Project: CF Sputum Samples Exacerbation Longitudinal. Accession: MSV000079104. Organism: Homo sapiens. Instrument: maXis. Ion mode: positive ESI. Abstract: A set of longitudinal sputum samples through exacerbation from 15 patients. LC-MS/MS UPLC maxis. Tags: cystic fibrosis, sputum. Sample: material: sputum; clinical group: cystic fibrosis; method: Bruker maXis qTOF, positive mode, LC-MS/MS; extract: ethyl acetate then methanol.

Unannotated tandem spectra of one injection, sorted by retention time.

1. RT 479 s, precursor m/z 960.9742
569.2414; 100
825.2518; 51
226.9622; 44
406.9583; 39
846.9925; 37
957.5820; 31
874.2098; 30
725.2296; 29
104.1111; 27
753.1537; 27

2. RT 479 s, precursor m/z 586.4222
527.3470; 100
584.3989; 43
528.3464; 25
539.2939; 15
586.4247; 14
515.3041; 13
104.1050; 13
584.8875; 13
143.9955; 12
169.0484; 12

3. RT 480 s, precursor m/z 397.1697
147.1173; 100
365.1447; 64
189.1642; 52
161.1357; 28
133.1016; 25
356.1380; 21
278.0691; 19
337.2005; 16
353.0510; 15
365.6673; 15

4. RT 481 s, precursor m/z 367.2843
161.1347; 100
107.0887; 71
280.9105; 65
308.9141; 55
105.0718; 53
252.9061; 52
299.0530; 52
135.0056; 50
305.0436; 49
304.9011; 46

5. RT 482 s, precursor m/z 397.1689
147.1180; 100
365.1466; 36
133.0977; 24
189.1655; 20
356.1376; 14
347.1386; 14
329.2352; 12
136.1179; 10
161.1351; 9
337.2239; 9

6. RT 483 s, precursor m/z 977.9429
659.2913; 100
660.2920; 41
339.2943; 30
340.2890; 16
661.2968; 9
638.3164; 7
977.9419; 7
339.2578; 7
366.1383; 7
659.8104; 7

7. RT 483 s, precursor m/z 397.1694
147.1193; 100
365.1494; 64
161.1304; 37
349.2005; 30
378.2709; 26
189.1639; 25
262.9385; 24
196.1457; 24
252.1518; 24
353.2381; 22

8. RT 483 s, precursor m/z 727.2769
659.2856; 100
660.2921; 34
413.2631; 20
338.2785; 14
337.2754; 13
184.0750; 13
661.3049; 12
340.2934; 12
339.3046; 11
727.2783; 10

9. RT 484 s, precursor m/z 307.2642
245.8913; 100
95.0838; 81
150.0985; 61
194.9157; 50
215.1306; 45
149.1320; 43
177.1253; 43
139.9171; 41
107.0867; 39
212.2330; 39

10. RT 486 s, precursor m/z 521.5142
518.8508; 100
186.1095; 66
256.0459; 64
415.8428; 60
489.4949; 57
464.8100; 55
392.2549; 53
395.4858; 52
409.1695; 49
424.4747; 47

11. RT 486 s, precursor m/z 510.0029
378.8557; 100
296.1245; 58
236.0765; 56
350.7848; 55
265.2704; 50
166.0883; 48
330.7282; 48
411.7661; 47
421.2948; 47
382.3694; 46

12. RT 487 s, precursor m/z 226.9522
101.9492; 100
155.0988; 58
116.0012; 48
134.9825; 48
142.1577; 45
175.9724; 39
197.1308; 39
144.9763; 38
132.9623; 35
97.9900; 34

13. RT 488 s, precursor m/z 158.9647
146.0879; 100
145.0795; 41
88.9813; 32
142.9847; 27
133.9763; 7

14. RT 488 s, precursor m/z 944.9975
553.2603; 100
554.2467; 27
226.9502; 25
841.6607; 23
604.6124; 22
556.8876; 17
557.1977; 17
945.0009; 16
569.2651; 16
304.1162; 15

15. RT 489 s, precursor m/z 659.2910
659.2866; 100
495.8527; 53
553.2726; 35
554.7903; 35
226.9502; 34
413.2738; 31
412.8329; 29
419.2141; 28
648.0980; 28
349.2433; 27

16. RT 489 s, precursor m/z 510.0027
465.2434; 100
320.9000; 88
194.0497; 80
460.8581; 79
362.8594; 76
210.1132; 73
471.2337; 70
446.7829; 68
416.9027; 65
184.0653; 63

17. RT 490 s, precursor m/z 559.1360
559.1389; 100
301.2118; 73
302.2169; 20
539.1517; 20
113.1319; 17
515.1606; 17
400.3091; 17
373.2711; 16
451.4941; 16
367.8999; 16

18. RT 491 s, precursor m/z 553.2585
553.2582; 100
313.2069; 61
331.2167; 58
295.1974; 47
301.2130; 33
257.2463; 27
419.1868; 22
420.1850; 19
332.2207; 16
314.2070; 11

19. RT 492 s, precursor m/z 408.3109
333.2574; 100
250.1846; 66
313.2058; 66
222.1221; 62
194.1135; 58
406.4326; 58
331.9019; 55
342.2678; 50
248.1653; 46
279.1520; 46

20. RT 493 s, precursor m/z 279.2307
151.0648; 100
175.8985; 56
178.0934; 55
277.1671; 50
117.0776; 47
201.0481; 45
236.9488; 45
169.9708; 43
184.0005; 43
241.9562; 41

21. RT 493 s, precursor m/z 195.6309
138.9536; 100
113.1382; 48
121.1040; 47
156.9667; 44
135.0519; 35
172.0502; 32
176.9744; 29
174.9738; 28

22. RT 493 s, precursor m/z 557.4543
301.2130; 100
302.2246; 22
409.2097; 20
361.2122; 20
135.0565; 19
141.0517; 17
248.0211; 16
475.3772; 15
554.2589; 15
314.7126; 15

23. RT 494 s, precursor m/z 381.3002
313.2032; 100
331.2195; 99
295.1954; 98
314.2079; 49
168.1001; 41
260.8322; 39
335.2532; 38
334.2337; 34
226.0875; 34
228.9935; 32

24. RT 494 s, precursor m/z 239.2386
131.0042; 100
158.8941; 69
149.0081; 61
133.0977; 60
134.9445; 58
164.1244; 54
98.9726; 50
183.0730; 46
186.0797; 42
138.9325; 40

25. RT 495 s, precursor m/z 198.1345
156.9645; 100
122.9492; 94
140.9585; 80
136.9531; 68
116.9333; 59
158.9684; 53
168.9677; 53
148.9474; 52
157.9647; 52
181.0322; 47

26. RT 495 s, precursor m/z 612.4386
553.3669; 100
104.1083; 95
555.3670; 56
472.2019; 52
249.1098; 47
159.0873; 44
469.8522; 43
527.2176; 42
431.8418; 41
105.1064; 41

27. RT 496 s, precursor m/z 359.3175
109.0998; 100
95.0868; 86
97.0999; 47
131.0006; 29
165.1611; 29
160.1232; 27
129.0942; 26
149.1320; 25
124.1186; 24
230.9280; 24

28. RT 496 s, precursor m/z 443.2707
341.2378; 100
323.2267; 77
359.2498; 65
342.2368; 25
360.2502; 22
324.2281; 13
131.0030; 12
343.2443; 11
267.0659; 8
397.2688; 8

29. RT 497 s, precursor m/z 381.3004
223.0493; 100
341.2442; 100
131.0018; 78
114.0233; 77
360.2514; 51
112.9916; 50
112.0285; 50
323.2253; 46
342.2377; 41
244.8843; 31

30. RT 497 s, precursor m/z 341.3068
339.2131; 100
173.0960; 41
227.0851; 39
311.1146; 36
337.2056; 36
162.1087; 35
179.1840; 34
215.9194; 34
183.0677; 33
314.2114; 33

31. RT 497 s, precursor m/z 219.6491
131.0046; 100
149.0119; 71
98.9742; 39
112.9899; 37
116.9828; 25
181.0563; 25
134.0039; 23
188.1213; 23
100.9924; 21
132.0002; 21

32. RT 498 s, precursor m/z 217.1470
131.0024; 100
112.9901; 68
100.9925; 60
142.0343; 47
167.0231; 46
176.9770; 46
98.9855; 45
149.0203; 43
175.0443; 41
93.0710; 37

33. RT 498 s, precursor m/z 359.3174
339.2277; 100
321.2140; 68
109.1033; 68
341.2401; 54
357.2284; 45
323.2239; 44
342.2457; 41
215.0693; 35
324.2384; 30
243.1464; 28

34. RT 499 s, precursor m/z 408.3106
339.2232; 100
321.2143; 57
340.2260; 33
357.2337; 17
322.2088; 16
325.2031; 15
341.2284; 12
358.2312; 11
192.1333; 10
250.1751; 9

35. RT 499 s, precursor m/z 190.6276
149.1209; 100
110.9767; 52
150.1248; 50
140.0302; 30
124.9915; 27
135.1169; 26
134.0961; 26
185.0539; 25
189.1212; 24
134.9432; 24

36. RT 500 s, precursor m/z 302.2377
212.2426; 100
218.1095; 65
300.3243; 57
149.0106; 50
240.2350; 49
149.1320; 46
155.0716; 42
265.0986; 42
216.9237; 21
77.9753; 11

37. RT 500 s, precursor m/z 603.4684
339.2201; 100
321.2144; 58
357.2316; 29
300.8799; 25
122.0982; 23
463.7551; 23
107.9699; 21
194.9379; 20
123.1185; 19
254.0912; 19

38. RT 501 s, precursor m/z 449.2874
381.2964; 100
447.2794; 38
382.3014; 27
254.1292; 25
345.2381; 22
392.3653; 20
383.3040; 18
397.2648; 18
321.2245; 17
363.2462; 16

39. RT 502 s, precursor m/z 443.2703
341.2374; 100
359.2493; 58
323.2274; 42
360.2463; 22
342.2423; 20
361.2727; 7
381.3000; 7
112.9927; 7
441.3436; 6
382.2566; 6

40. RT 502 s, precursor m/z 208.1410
131.0009; 100
112.9910; 67
149.0090; 62
125.9881; 36
168.0278; 33
186.9657; 27

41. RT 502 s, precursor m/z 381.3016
131.0017; 100
149.0136; 53
359.2429; 49
167.0232; 46
134.9952; 40
341.2391; 40
360.2524; 34
342.2348; 33
223.0548; 30
324.2276; 30

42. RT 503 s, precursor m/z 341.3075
123.1172; 100
109.1017; 97
121.1040; 90
95.0883; 73
111.0795; 55
96.0883; 54
110.1021; 54
163.1544; 52
167.1426; 50
112.1202; 45

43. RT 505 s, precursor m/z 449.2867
381.3040; 100
330.2382; 38
329.2406; 32
142.0533; 24
296.1451; 22
90.9805; 21
137.0219; 21
331.2134; 21
245.1179; 19
134.9917; 19

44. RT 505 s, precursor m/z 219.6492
131.0027; 100
112.9907; 32
95.0843; 31
149.0110; 29
100.9927; 22
98.9745; 20
109.1022; 20
132.0116; 13
133.0159; 12
198.9597; 12

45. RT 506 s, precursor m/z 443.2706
341.2371; 100
359.2484; 74
323.2276; 58
360.2502; 25
342.2427; 24
441.3534; 18
324.2288; 15
131.0016; 14
343.2502; 14
112.9910; 13

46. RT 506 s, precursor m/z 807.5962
381.2997; 100
184.0744; 65
382.3045; 40
146.9837; 33
804.5651; 23
805.5538; 19
745.4869; 18
270.9797; 15
737.9006; 15
451.2139; 14

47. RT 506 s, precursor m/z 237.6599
131.0025; 100
149.0142; 70
98.9759; 38
109.1024; 32
95.0862; 29
112.9912; 28
100.9913; 17
217.0409; 16
111.1151; 15
113.1319; 14

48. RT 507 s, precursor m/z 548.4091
376.3964; 100
394.4054; 61
155.0105; 31
377.3943; 27
381.2901; 24
341.2439; 21
369.2524; 17
407.3880; 16
192.0726; 15
350.3786; 15

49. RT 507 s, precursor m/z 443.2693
341.2393; 100
323.2268; 72
359.2511; 58
324.2373; 35
342.2470; 18
360.2545; 15
251.1400; 14
226.9172; 13
414.2737; 13
359.1863; 13

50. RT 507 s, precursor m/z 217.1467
131.0000; 100
181.0965; 82
193.1498; 81
100.9933; 74
164.1040; 74
119.0215; 71
167.0181; 71
112.9933; 65
149.0095; 64
95.0882; 63

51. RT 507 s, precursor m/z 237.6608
131.0015; 100
97.0995; 39
235.2455; 34
193.1387; 31
149.0155; 28
95.0843; 27
209.1306; 27
119.0866; 26
100.9893; 25
120.9814; 25

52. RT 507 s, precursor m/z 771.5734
413.2675; 100
414.2726; 44
121.1040; 16
415.2760; 16
204.1840; 13
627.5360; 12
184.0768; 12
478.3338; 12
732.5045; 11
410.2813; 11

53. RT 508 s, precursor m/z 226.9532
131.0042; 100
141.0376; 55
114.9170; 46
204.0845; 45
183.0865; 43
214.0402; 39
169.0768; 36
212.1171; 32
168.0794; 29
143.0799; 27

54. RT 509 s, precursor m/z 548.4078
376.3957; 100
394.4039; 64
377.4015; 63
89.0620; 38
137.1018; 36
181.0804; 35
163.0197; 34
300.2864; 34
395.4026; 33
222.9118; 32

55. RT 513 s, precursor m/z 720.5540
184.0754; 100
577.5234; 67
578.5181; 43
164.0071; 26
185.0751; 25
361.2954; 21
107.0908; 20
413.2720; 20
219.0834; 19
300.2933; 19

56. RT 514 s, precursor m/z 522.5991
522.5997; 100
270.3183; 18
121.0996; 12
231.0218; 11
229.1501; 10
315.2141; 9
519.3417; 9
431.1390; 9
350.3823; 8
311.1778; 8

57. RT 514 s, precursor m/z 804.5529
621.4821; 100
804.5498; 50
466.8976; 41
184.0723; 36
745.4774; 32
226.9501; 31
173.0829; 30
622.4975; 29
412.8410; 28
396.8841; 27

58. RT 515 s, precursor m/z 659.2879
659.2930; 100
588.5135; 56
484.8091; 55
375.2886; 48
497.8400; 48
564.7631; 48
301.1423; 45
543.0914; 44
567.7798; 42
568.8425; 41

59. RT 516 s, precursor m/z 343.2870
264.2702; 100
184.0741; 94
125.0093; 41
266.2664; 36
258.9104; 34
150.1326; 33
341.2413; 33
316.0768; 31
266.1041; 30
270.9240; 30

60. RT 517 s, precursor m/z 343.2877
184.0734; 100
264.2670; 55
265.2756; 53
270.8978; 30
324.1417; 29
124.1209; 28
341.2449; 26
341.2684; 24
115.9990; 23
175.0759; 22

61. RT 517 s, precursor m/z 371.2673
369.4297; 100
368.4268; 45
371.2691; 42
104.1131; 38
258.0520; 36
239.1474; 35
266.1463; 25
287.1691; 24
219.1954; 23
252.1568; 23

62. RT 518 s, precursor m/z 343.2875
184.0747; 100
264.2708; 55
230.9280; 17
176.8976; 15
300.3243; 15
185.0771; 15
256.2607; 15
123.0456; 14
204.8785; 14
341.2664; 13

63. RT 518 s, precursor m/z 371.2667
369.4346; 100
362.7589; 99
362.2645; 77
264.2686; 64
285.1895; 59
331.2299; 56
371.2684; 52
184.0850; 35
257.1553; 35
362.3911; 35

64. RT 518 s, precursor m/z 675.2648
675.2667; 100
407.1415; 86
184.0738; 47
408.1432; 29
314.2714; 25
244.9870; 22
398.1737; 21
467.8269; 20
673.4404; 20
469.1192; 19

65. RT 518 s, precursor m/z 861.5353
726.5740; 100
725.5561; 52
857.5806; 38
666.4767; 32
667.4843; 32
727.5760; 27
858.5875; 24
667.5245; 23
859.6251; 19
641.9518; 15

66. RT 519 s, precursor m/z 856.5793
856.5781; 100
290.0085; 16
725.5647; 16
666.4750; 14
726.5508; 13
271.2025; 13
294.1552; 12
788.5178; 12
308.0244; 11
283.0158; 11

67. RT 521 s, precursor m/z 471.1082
172.1149; 100
116.0530; 59
162.9460; 59
173.1196; 56
175.1207; 51
415.4777; 49
172.1547; 46
208.0757; 44
345.1604; 44
366.3288; 42

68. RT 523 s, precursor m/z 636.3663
633.8578; 100
636.3651; 67
226.9501; 47
634.3541; 30
366.1378; 30
542.3079; 26
279.0423; 18
168.0679; 18
434.7624; 17
474.9347; 17

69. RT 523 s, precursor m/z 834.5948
492.4758; 100
184.0702; 66
633.8642; 61
264.2683; 57
725.5897; 50
816.5927; 44
389.2768; 38
375.7630; 37
236.2381; 35
371.7462; 34

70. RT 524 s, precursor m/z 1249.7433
1249.7435; 100
605.2977; 22
1040.0216; 18
782.5959; 15
725.5458; 15
1122.9686; 14
752.5202; 14
938.1347; 14
1225.2615; 13
726.5754; 13

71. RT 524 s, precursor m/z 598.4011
598.3997; 100
264.2665; 67
295.1493; 65
271.2681; 60
472.8162; 57
392.8875; 52
595.4994; 52
312.3269; 50
481.7684; 50
251.2725; 50

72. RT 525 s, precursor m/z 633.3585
633.3543; 100
366.1374; 58
631.4331; 44
365.0995; 33
262.9127; 31
430.9138; 30
261.0315; 28
548.7737; 26
598.3967; 25
168.0588; 23

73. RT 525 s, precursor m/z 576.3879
576.3866; 100
410.7934; 31
565.4160; 25
319.1910; 23
320.1731; 22
325.3108; 21
390.8569; 21
370.8680; 21
349.1949; 20
414.9667; 20

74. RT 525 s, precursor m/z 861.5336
725.5626; 100
726.5753; 50
666.4862; 37
518.4854; 31
262.2483; 23
727.5654; 22
728.5221; 22
796.5090; 21
683.8405; 21
375.0227; 19

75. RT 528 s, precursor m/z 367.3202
198.9120; 100
145.1009; 78
257.1426; 67
218.9656; 66
184.0734; 59
302.8823; 55
164.9387; 53
198.9344; 38

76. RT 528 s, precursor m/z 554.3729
554.3766; 100
173.0777; 91
476.7668; 81
278.9093; 77
349.2916; 77
383.7444; 72
345.2159; 70
352.9280; 70
394.8488; 68
371.7616; 67

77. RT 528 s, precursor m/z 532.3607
532.3588; 100
226.9501; 11
529.4108; 11
194.9379; 9
175.0891; 9
369.7574; 9
378.8866; 9
314.7584; 9
375.9984; 9
453.3143; 9

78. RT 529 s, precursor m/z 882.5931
882.5975; 100
666.4895; 13
419.2426; 13
768.2317; 12
283.0225; 12
304.0919; 12
728.5294; 12
104.1090; 12
336.9315; 11
833.1257; 11

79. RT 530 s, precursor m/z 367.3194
190.9104; 100
300.8833; 85
279.9073; 83
304.8768; 77
316.1228; 75
359.2366; 69
175.1496; 52
193.0917; 48
222.9385; 42
302.8819; 41

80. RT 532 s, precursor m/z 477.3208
477.3205; 100
153.0547; 90
365.1911; 58
475.3345; 19
366.2000; 18
197.0833; 10
183.0515; 10
133.0862; 10
193.0509; 10
253.0692; 10

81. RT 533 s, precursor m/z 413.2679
388.2840; 100
342.2538; 77
107.9679; 49
363.2348; 49
251.0864; 48
123.0390; 47
411.3462; 47
338.2552; 46
139.1061; 44
413.2644; 44

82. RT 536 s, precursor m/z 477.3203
153.0551; 100
477.3206; 75
171.0656; 55
154.0596; 48
365.1898; 31
417.3037; 30
305.1772; 19
475.3282; 19
125.0596; 16
218.1418; 15

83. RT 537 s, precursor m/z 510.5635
510.5649; 100
282.3144; 28
254.2831; 27
469.2649; 15
371.2360; 13
319.3155; 12
380.2747; 12
258.2813; 12
372.0878; 12
283.3205; 12

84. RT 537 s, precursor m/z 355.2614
184.0746; 100
113.0765; 64
126.0104; 49
125.0004; 47
185.0792; 38
262.9030; 38
265.2737; 35
309.1450; 23

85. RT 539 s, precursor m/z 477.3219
475.3289; 100
153.0562; 58
207.9092; 58
160.1207; 56
135.0125; 55
171.0728; 54
184.0707; 42
194.1551; 42
300.8833; 42
305.1791; 41

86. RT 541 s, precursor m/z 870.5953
870.5961; 100
477.3174; 28
416.3421; 25
804.5535; 25
699.3057; 24
585.1725; 23
430.9117; 22
622.7250; 22
766.3518; 21
588.4169; 20

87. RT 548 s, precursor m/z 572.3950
572.3970; 100
460.2692; 33
248.1315; 28
266.1417; 22
202.1219; 16
513.3785; 13
267.1397; 10
462.2846; 10
512.3685; 9
401.2573; 9

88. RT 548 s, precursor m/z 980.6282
643.2932; 100
644.2931; 55
645.3067; 16
360.3297; 10
174.9364; 9
690.9261; 8
661.3300; 8
502.3662; 8
627.7511; 7
641.2813; 7

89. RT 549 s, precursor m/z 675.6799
338.3431; 100
339.3488; 27
321.3138; 26
303.3044; 15
322.3211; 14
114.0921; 11
205.1948; 8
240.2294; 8
337.2723; 8
226.2222; 7

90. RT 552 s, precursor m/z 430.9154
158.9652; 100
165.0921; 29
219.2101; 22
90.9804; 21
353.2379; 21
226.9538; 20
319.2052; 16
345.8448; 16
371.1517; 16
135.1004; 15

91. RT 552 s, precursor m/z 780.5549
184.0742; 100
780.5478; 45
721.4824; 31
722.4624; 19
361.2719; 19
389.3082; 18
595.4784; 16
597.4853; 16
200.9512; 13
722.4959; 13

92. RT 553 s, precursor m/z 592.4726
104.1066; 100
592.4703; 97
184.0735; 51
230.9250; 23
530.3826; 20
294.3156; 19
512.7817; 18
301.2148; 17
155.0071; 16
235.1418; 16

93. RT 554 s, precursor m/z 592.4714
592.4758; 100
104.1070; 68
184.0750; 44
530.3890; 26
185.0792; 22
181.0296; 18
311.2129; 16
391.3804; 16
589.6052; 16
226.9568; 15

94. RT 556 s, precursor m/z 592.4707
104.1072; 100
592.4639; 96
184.0748; 36
142.9368; 33
197.0945; 26
121.1018; 25
158.9618; 23
272.9128; 22
441.3101; 22
438.2050; 22

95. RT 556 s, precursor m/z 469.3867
469.3871; 100
198.9569; 17
215.1218; 17
197.9769; 14
222.9118; 14
200.9521; 14
158.9627; 12
401.1178; 12
262.9191; 11
172.1051; 10

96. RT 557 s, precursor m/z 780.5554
184.0726; 100
721.4962; 42
780.5458; 42
361.2763; 32
722.4857; 31
226.9542; 31
364.2520; 24
129.0761; 23
333.3247; 22
419.3199; 22

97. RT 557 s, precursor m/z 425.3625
425.3615; 100
180.9814; 23
241.1953; 22
181.0858; 20
158.9719; 19
240.9203; 18
296.0731; 18
224.9100; 17
135.0010; 17
222.9177; 15

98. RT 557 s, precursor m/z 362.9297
158.9641; 100
237.1909; 89
166.0216; 87
243.1557; 81
90.9748; 76
361.2310; 71
230.0608; 63
250.9224; 57
232.0635; 54
282.8718; 32

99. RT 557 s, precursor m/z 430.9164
158.9637; 100
226.9496; 67
293.1354; 38
366.1993; 35
428.3377; 34
322.8709; 31
162.9435; 29
301.8887; 26
365.1908; 24
305.0019; 23

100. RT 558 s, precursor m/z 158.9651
146.0846; 100
145.0793; 23
157.4499; 11
118.4251; 3
